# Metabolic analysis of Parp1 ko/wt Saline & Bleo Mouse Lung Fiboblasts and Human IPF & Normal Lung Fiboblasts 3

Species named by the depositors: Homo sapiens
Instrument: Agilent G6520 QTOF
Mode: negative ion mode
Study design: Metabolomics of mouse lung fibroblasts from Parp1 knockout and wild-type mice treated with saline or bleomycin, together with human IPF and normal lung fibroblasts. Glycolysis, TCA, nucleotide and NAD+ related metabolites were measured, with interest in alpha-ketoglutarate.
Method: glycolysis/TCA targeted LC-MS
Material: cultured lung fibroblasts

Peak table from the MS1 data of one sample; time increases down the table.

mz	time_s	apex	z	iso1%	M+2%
159.066	1018	6.4e2	-	-	-
120.980	1018	6.3e2	-	-	-
328.056	1019	1.6e3	-	-	-
290.100	1019	1.5e3	-	-	-
161.045	1019	1.5e3	-	-	-
176.045	1019	1.1e3	-	-	-
136.931	1019	9.1e2	-	-	-
369.067	1019	8.3e2	-	-	-
130.086	1019	8.0e2	-	-	-
177.038	1019	7.9e2	-	-	-
291.094	1019	6.9e2	-	-	-
173.081	1021	1.2e3	-	-	-
984.005	1021	1.1e3	-	-	-
145.053	1021	8.9e2	-	-	-
201.112	1021	8.8e2	-	-	-
132.936	1021	6.7e2	-	-	-
140.012	1022	7.6e2	-	-	-
157.082	1022	6.4e2	-	-	-
134.894	1023	1.2e3	-	-	-
299.007	1023	1.1e3	-	-	-
131.034	1023	8.2e2	-	-	-
235.177	1023	6.3e2	-	-	-
536.071	1025	1.7e3	-	-	-
190.973	1025	7.7e2	-	-	-
1008.001	1026	5.9e2	-	-	-
132.030	1027	6.3e2	-	-	-
152.044	1027	6.0e2	-	-	-
300.047	1028	1.4e3	-	-	-
156.991	1028	7.6e2	-	-	-
274.027	1028	6.7e2	-	-	-
308.989	1029	7.2e2	-	-	-
136.890	1029	6.6e2	-	-	-
227.200	1030	1.0e3	-	-	-
232.924	1030	7.7e2	-	-	-
68.051	1030	7.2e2	-	-	-
177.037	1030	6.4e2	-	-	-
116.969	1031	1.2e3	-	-	-
288.965	1032	1.0e3	-	-	-
302.943	1033	1.6e3	-	-	-
304.939	1033	7.9e2	-	-	-
